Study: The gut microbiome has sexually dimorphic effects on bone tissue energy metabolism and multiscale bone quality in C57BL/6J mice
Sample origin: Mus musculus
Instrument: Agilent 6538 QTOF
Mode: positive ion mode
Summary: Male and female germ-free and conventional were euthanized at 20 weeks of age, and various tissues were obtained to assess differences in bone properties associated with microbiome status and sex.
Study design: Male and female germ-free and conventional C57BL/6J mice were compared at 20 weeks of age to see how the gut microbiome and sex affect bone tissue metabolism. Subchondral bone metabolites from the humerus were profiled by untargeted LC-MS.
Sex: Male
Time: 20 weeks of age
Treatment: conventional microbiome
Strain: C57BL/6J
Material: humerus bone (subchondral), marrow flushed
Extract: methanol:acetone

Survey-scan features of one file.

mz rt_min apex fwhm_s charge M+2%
493.267 2.39 1.4e4 5 - -
495.231 2.39 1.4e4 15 - -
212.140 2.39 1.3e4 108 - -
963.552 2.39 1.1e4 5 - -
478.275 2.41 2.1e5 14 2 -
933.562 2.41 9.6e4 27 1 16
486.264 2.41 3.9e4 8 2 -
949.537 2.41 3.2e4 8 1 -
327.197 2.41 1.8e4 15 - -
475.799 2.41 1.6e4 14 - -
453.157 2.41 1.3e4 33 - -
365.153 2.43 1.2e5 15 1 10
929.592 2.43 5.3e4 23 1 19
214.136 2.43 2.6e4 26 - -
174.143 2.43 1.6e4 49 - -
487.829 2.43 8.7e3 11 - -
454.276 2.46 2.4e5 25 2 -
350.184 2.46 1.5e5 14 - -
885.563 2.46 1.0e5 26 1 14
462.264 2.46 4.0e4 11 2 -
901.538 2.46 3.7e4 12 1 -
451.796 2.46 1.9e4 14 2 -
226.152 2.46 1.1e4 49 - -
175.952 2.46 8.5e3 8 - -
880.609 2.46 8.1e3 8 - -
634.839 2.48 8.7e3 5 - -
118.120 2.50 2.3e4 65 - -
166.128 2.50 8.2e3 11 - -
123.088 2.52 5.6e5 60 - -
134.113 2.52 1.2e4 54 - -
529.814 2.55 2.2e4 23 - -
103.127 2.55 7.9e3 14 - -
507.292 2.59 7.0e4 40 - -
508.280 2.59 6.9e4 11 2 -
522.300 2.59 5.1e4 25 1 -
507.802 2.59 3.6e4 26 - -
416.278 2.59 1.9e4 11 - -
259.909 2.59 1.3e4 25 - -
504.820 2.59 1.2e4 8 - -
1007.582 2.59 9.2e3 5 - -
122.141 2.59 7.9e3 12 - -
526.833 2.59 7.7e3 7 - -
393.206 2.61 6.0e5 15 1 4
103.952 2.61 1.6e5 97 - -
500.290 2.61 1.3e5 25 2 -
105.951 2.61 7.5e4 97 - -
515.282 2.61 4.2e4 12 2 -
497.812 2.61 2.0e4 12 - -
508.774 2.64 4.4e4 8 2 -
993.565 2.64 2.6e4 10 1 -
104.104 2.66 3.0e6 38 1 -
476.292 2.66 2.1e5 25 2 -
108.077 2.66 2.9e4 120 - -
242.922 2.66 2.3e4 14 - -
409.178 2.68 4.3e5 12 1 9
484.279 2.68 1.7e5 11 2 -
945.565 2.68 6.1e4 11 1 -
206.170 2.68 5.7e4 12 - -
250.196 2.68 5.7e4 10 - -
492.264 2.68 4.7e4 10 2 -
473.813 2.68 3.9e4 15 2 -
371.219 2.68 1.7e4 14 - -
481.795 2.68 1.6e4 8 - -
181.007 2.70 3.0e4 15 - -
388.249 2.70 2.9e4 15 - -
313.048 2.70 1.3e4 15 - -
202.987 2.70 1.1e4 7 - -
218.962 2.70 8.5e3 10 - -
537.293 2.80 6.2e4 14 2 -
529.310 2.80 3.8e4 26 - -
545.287 2.80 2.6e4 8 2 -
567.294 2.80 1.8e4 10 2 -
196.977 2.80 1.5e4 8 - -
526.833 2.80 1.5e4 8 - -
548.842 2.80 1.2e4 20 - -
132.075 2.80 1.0e4 10 - -
329.018 2.80 9.3e3 7 - -
530.287 2.82 7.0e4 18 2 -
514.272 2.82 6.1e4 19 2 -
139.910 2.82 3.4e4 20 - -
538.277 2.82 3.2e4 12 2 -
140.103 2.82 1.4e4 11 - -
527.815 2.82 1.4e4 8 - -
541.833 2.82 1.0e4 18 - -
453.201 2.84 4.5e5 12 1 10
137.041 2.84 1.0e5 20 - -
432.274 2.84 4.6e4 12 1 -
503.813 2.84 3.0e4 16 2 -
522.801 2.84 3.0e4 26 - -
519.823 2.84 1.7e4 20 - -
486.264 2.84 1.3e4 8 - -
1037.586 2.84 1.1e4 8 - -
495.827 2.86 4.9e4 19 2 -
291.062 2.86 2.2e4 19 - -
159.025 2.86 1.5e4 20 - -
403.101 2.86 1.1e4 22 - -
307.041 2.86 9.9e3 11 - -
506.290 2.89 2.0e5 20 2 -
498.301 2.89 1.9e5 22 2 -
989.592 2.89 3.4e4 20 1 -
973.618 2.89 2.7e4 11 1 -
472.104 2.89 1.5e4 20 - -
134.093 2.89 1.4e4 128 - -
437.227 2.91 5.9e5 14 1 4
460.307 2.91 1.6e4 12 - -
112.046 2.91 1.4e4 14 - -
525.827 2.93 2.0e4 20 - -
557.086 2.93 7.6e3 12 - -
266.068 2.95 1.2e4 11 - -
152.115 2.98 1.9e4 38 - -
123.939 2.98 1.8e4 48 - -
584.369 2.98 7.6e3 5 - -
559.312 3.00 4.4e4 22 - -
551.322 3.00 4.3e4 12 - -
124.082 3.02 1.2e6 29 1 -
138.097 3.02 1.4e5 45 1 -
166.128 3.02 1.3e4 41 - -
570.853 3.02 9.2e3 16 - -
560.810 3.02 7.7e3 10 - -
552.302 3.05 4.2e4 20 2 -
544.313 3.05 3.6e4 19 2 -
530.295 3.05 1.8e4 7 - -
526.330 3.07 1.1e4 11 - -
476.299 3.09 3.4e4 12 1 -
385.171 3.09 2.5e4 10 - -
456.131 3.09 2.3e4 22 - -
373.118 3.09 2.1e4 20 - -
504.328 3.09 1.9e4 12 - -
401.148 3.09 1.1e4 5 - -
442.120 3.09 8.9e3 12 - -
520.315 3.11 2.3e5 18 2 -
528.302 3.11 2.1e5 19 2 -
371.159 3.11 1.3e5 11 1 7
387.133 3.11 5.5e4 25 1 -
357.143 3.11 5.0e4 20 1 -
536.286 3.11 4.9e4 20 2 -
517.835 3.11 4.7e4 20 2 -
439.141 3.11 2.5e4 12 - -
1033.613 3.11 2.2e4 19 1 -
373.111 3.11 2.1e4 18 - -
1017.642 3.11 1.9e4 18 1 -
363.155 3.11 1.6e4 22 - -
455.121 3.11 1.4e4 12 - -
507.128 3.11 9.6e3 15 - -
524.122 3.11 8.4e3 8 - -
481.253 3.14 5.0e5 12 1 4
497.230 3.14 3.3e5 12 1 10
343.126 3.14 2.4e4 20 - -
531.849 3.14 9.7e3 14 - -
455.114 3.14 8.4e3 15 - -
549.241 3.14 8.1e3 8 - -
359.098 3.16 1.1e4 19 - -
539.852 3.18 3.4e4 18 2 -
252.987 3.20 1.0e4 7 - -
581.321 3.23 4.1e4 18 2 -
573.332 3.23 3.2e4 19 2 -
530.287 3.23 3.0e4 12 - -
589.305 3.25 2.1e4 10 2 -
575.316 3.27 8.1e3 14 - -
595.850 3.30 1.1e4 16 - -
407.182 3.32 3.0e4 18 - -
520.323 3.32 2.0e4 11 - -
550.318 3.34 2.5e5 16 2 -
542.327 3.34 1.8e5 18 2 -
558.301 3.34 1.2e5 15 2 -
547.840 3.34 2.2e4 10 1 -
1077.642 3.34 1.4e4 16 1 -
560.300 3.34 1.4e4 12 - -
423.154 3.34 1.3e4 16 - -
553.864 3.34 9.7e3 14 - -
584.310 3.34 8.1e3 14 - -
541.251 3.36 3.0e5 12 1 13
525.277 3.36 2.8e5 12 1 6
548.353 3.36 2.2e4 10 1 -
593.263 3.36 1.1e4 8 - -
553.300 3.39 9.5e3 16 - -
104.175 3.39 8.7e3 18 - -
226.152 3.39 7.9e3 114 - -
560.292 3.41 1.7e4 5 2 -
562.360 3.41 1.2e4 7 - -
603.335 3.43 3.0e4 18 2 -
561.865 3.43 1.8e4 15 - -
259.909 3.43 9.2e3 33 - -
598.331 3.43 8.6e3 5 - -
226.948 3.45 3.0e4 33 - -
611.323 3.45 2.2e4 16 2 -
595.349 3.45 1.9e4 18 - -
598.833 3.50 7.7e3 16 - -
453.157 3.52 1.2e4 46 - -
158.959 3.52 1.0e4 31 - -
242.922 3.54 2.7e4 29 - -
451.205 3.54 2.1e4 19 - -
625.854 3.54 1.2e4 11 - -
572.325 3.57 2.1e5 16 2 -
580.315 3.57 1.5e5 15 2 -
564.341 3.57 1.2e5 16 2 -
569.848 3.57 2.1e4 16 1 -
467.182 3.57 1.8e4 18 - -
606.320 3.57 1.4e4 14 2 -
562.368 3.57 1.1e4 8 - -
1121.664 3.57 9.2e3 14 1 -
575.875 3.57 8.5e3 14 - -
565.845 3.57 8.2e3 14 - -
581.312 3.59 5.3e4 8 2 -
106.948 3.59 1.0e4 34 - -
585.277 3.61 2.5e5 11 1 13
569.309 3.61 1.8e5 11 1 6
574.315 3.61 3.8e4 16 2 -
566.325 3.61 2.4e4 18 2 -
582.302 3.61 2.1e4 12 2 -
637.295 3.61 1.1e4 11 - -
617.366 3.61 9.0e3 12 - -
365.100 3.64 8.4e4 11 1 -
381.073 3.64 3.0e4 11 - -
592.383 3.64 1.5e4 8 1 -
583.873 3.66 1.3e4 15 2 -
591.866 3.66 1.1e4 14 - -
602.328 3.68 1.1e5 15 2 -
625.350 3.68 2.0e4 16 2 -
633.333 3.68 1.7e4 16 2 -
596.826 3.70 1.4e4 19 - -
495.231 3.70 1.4e4 8 - -
511.209 3.70 1.3e4 10 - -
216.918 3.73 1.5e4 25 - -
137.110 3.73 1.4e4 45 - -
628.336 3.73 1.0e4 12 2 -
618.844 3.73 8.4e3 14 - -
232.891 3.75 1.7e4 22 - -
586.354 3.77 8.3e4 15 2 -
586.851 3.77 4.6e4 14 2 -
594.340 3.79 1.6e5 15 2 -
588.343 3.79 1.9e4 15 2 -
596.325 3.82 2.8e4 19 1 -
604.318 3.82 1.9e4 16 2 -
114.891 3.84 3.5e4 18 - -
272.178 3.84 1.9e4 8 - -
629.305 3.86 1.6e5 11 1 13
613.328 3.86 9.6e4 11 1 9
250.196 3.86 6.9e4 10 - -
112.895 3.86 6.8e4 12 - -
266.068 3.86 8.5e3 35 - -
120.097 3.89 1.8e4 57 - -
655.349 3.89 1.2e4 15 2 -
647.361 3.91 1.4e4 15 2 -
264.839 3.91 7.6e3 19 - -
248.866 3.93 1.1e4 22 - -
617.858 3.95 1.4e4 14 - -
605.883 3.95 1.0e4 22 - -
616.355 4.00 1.1e5 14 2 -
626.333 4.00 2.7e4 12 2 -
618.343 4.00 2.5e4 14 2 -
610.352 4.00 9.6e3 12 2 -
624.341 4.02 1.4e5 12 2 -
608.369 4.02 4.2e4 14 2 -
150.123 4.02 2.6e4 128 - -
613.880 4.02 1.8e4 10 2 -
316.206 4.02 1.8e4 11 - -
176.035 4.02 1.5e4 12 - -
627.892 4.02 1.2e4 12 - -
650.346 4.02 9.2e3 11 2 -
605.892 4.04 9.4e3 8 2 -
136.110 4.07 7.4e4 102 - -
148.110 4.07 1.5e4 128 - -
102.127 4.11 1.8e5 74 - -
673.330 4.11 1.3e5 10 1 15
185.958 4.11 5.5e4 14 - -
169.983 4.11 5.4e4 12 - -
201.928 4.11 4.5e4 15 - -
657.354 4.11 4.4e4 12 1 -
340.176 4.11 1.2e4 8 - -
677.361 4.11 1.0e4 14 2 -
337.902 4.11 8.8e3 12 - -
332.953 4.11 7.9e3 7 - -
321.928 4.14 1.2e4 12 - -
680.433 4.14 1.1e4 10 - -
203.929 4.14 9.9e3 14 - -
282.043 4.16 9.4e3 31 - -
112.046 4.18 1.5e4 35 - -
103.127 4.18 1.5e4 75 - -
121.086 4.18 1.3e4 80 - -
630.885 4.18 1.1e4 12 2 -
122.095 4.20 3.6e5 97 - -
648.343 4.20 2.4e4 10 1 -
640.354 4.20 1.6e4 11 2 -
122.923 4.23 3.3e4 27 - -
167.152 4.23 2.0e4 42 - -
649.903 4.23 1.8e4 12 2 -
258.896 4.23 1.8e4 26 - -
274.870 4.23 1.0e4 14 - -
646.352 4.25 1.2e5 12 2 -
638.367 4.25 7.0e4 12 2 -
635.891 4.25 2.7e4 11 2 -
630.378 4.25 1.9e4 12 1 -
627.901 4.25 1.2e4 12 2 -
104.104 4.27 2.7e6 34 1 -
206.170 4.27 1.1e5 7 1 -
162.123 4.27 1.4e4 125 - -
162.109 4.27 1.3e4 7 - -
272.178 4.27 9.8e3 7 - -
327.984 4.27 8.0e3 5 - -
250.196 4.29 1.7e5 7 1 -
100.109 4.29 1.1e5 42 1 -
294.221 4.29 8.1e4 7 - -
192.010 4.29 5.8e4 7 - -
176.035 4.29 3.8e4 7 - -
222.164 4.29 3.4e4 7 - -
207.982 4.29 2.7e4 7 - -
316.206 4.29 2.5e4 8 - -
192.034 4.29 2.4e4 8 - -
160.127 4.29 1.5e4 8 - -
139.121 4.29 1.1e4 40 - -
328.009 4.29 8.6e3 7 - -
132.075 4.32 1.5e5 7 - -
288.174 4.32 8.0e4 8 - -
266.193 4.32 7.9e4 7 - -
348.169 4.32 6.9e4 8 1 -
132.099 4.32 4.5e4 10 - -
304.147 4.32 4.2e4 7 1 -
176.062 4.32 2.6e4 10 - -
338.247 4.32 2.5e4 8 - -
188.065 4.32 1.7e4 7 - -
208.007 4.32 1.6e4 7 - -
267.193 4.32 1.0e4 7 - -
244.148 4.32 1.0e4 5 - -
332.198 4.34 8.8e4 11 1 -
310.218 4.34 6.5e4 10 1 -
176.159 4.34 2.9e4 8 - -
717.353 4.36 8.6e4 10 1 17
392.199 4.36 4.6e4 12 - -
205.153 4.36 1.4e4 10 - -
701.385 4.38 3.6e4 8 1 -
354.244 4.38 3.0e4 12 1 -
362.189 4.38 2.3e4 11 - -
670.356 4.38 1.7e4 10 2 -
436.224 4.38 1.7e4 11 - -
696.429 4.38 1.1e4 8 - -
662.867 4.38 9.8e3 10 - -
724.459 4.38 7.8e3 8 - -
242.012 4.41 8.9e3 10 - -
362.685 4.41 7.8e3 7 - -
668.367 4.43 5.7e4 11 2 -
376.221 4.43 2.6e4 16 1 -
148.000 4.43 1.4e4 15 - -
166.083 4.43 1.3e4 19 - -
671.914 4.43 1.1e4 10 2 -
316.974 4.43 1.1e4 11 - -
332.953 4.43 1.1e4 15 - -
660.380 4.45 7.4e4 10 2 -
169.983 4.45 7.1e4 25 - -
652.397 4.45 3.9e4 10 2 -
657.898 4.45 2.7e4 11 2 -
126.019 4.45 2.4e4 19 - -
649.912 4.45 2.2e4 10 2 -
420.247 4.45 1.3e4 20 - -
663.933 4.48 1.0e4 7 2 -
316.980 4.48 9.8e3 10 - -
192.121 4.50 1.1e4 8 - -
170.028 4.52 2.8e4 7 - -
136.045 4.52 2.6e4 7 - -
154.056 4.52 2.3e4 7 - -
453.157 4.54 9.2e3 19 - -
120.078 4.57 1.7e5 19 1 -
684.376 4.57 1.0e4 8 - -
119.048 4.57 1.0e4 19 - -
107.045 4.57 8.4e3 18 - -
136.074 4.59 4.7e4 19 - -
103.053 4.59 2.9e4 19 - -
123.042 4.59 2.0e4 19 - -
165.050 4.59 1.9e4 19 - -
676.393 4.59 1.1e4 10 2 -
210.043 4.59 1.0e4 19 - -
182.075 4.59 9.3e3 16 - -
147.041 4.59 7.7e3 15 - -
745.408 4.61 4.6e4 10 1 -
761.378 4.61 2.3e4 10 1 18
387.277 4.61 2.2e4 11 1 -
690.376 4.61 1.1e4 8 2 -
679.916 4.61 8.7e3 10 2 -
384.196 4.63 6.4e4 8 2 -
392.186 4.63 1.5e4 8 2 -
457.268 4.63 7.6e3 10 3 -
674.405 4.66 6.3e4 8 2 -
682.394 4.66 4.7e4 10 2 -
671.923 4.66 2.4e4 10 2 -
365.293 4.66 2.2e4 7 1 -
398.270 4.66 1.3e4 8 - -
112.891 4.66 1.1e4 26 - -
685.942 4.66 1.1e4 10 2 -
128.140 4.68 9.8e3 20 - -
485.351 4.70 2.1e4 10 1 -
442.295 4.73 1.2e4 7 - -
137.106 4.77 1.2e4 82 - -
748.516 4.77 9.9e3 10 - -
698.404 4.77 9.4e3 8 2 -
792.543 4.79 2.2e4 8 1 -
790.527 4.79 1.3e4 10 1 -
214.003 4.79 1.2e4 30 - -
788.514 4.79 1.2e4 7 1 -
814.527 4.79 9.2e3 11 1 -
724.516 4.79 8.6e3 10 1 -
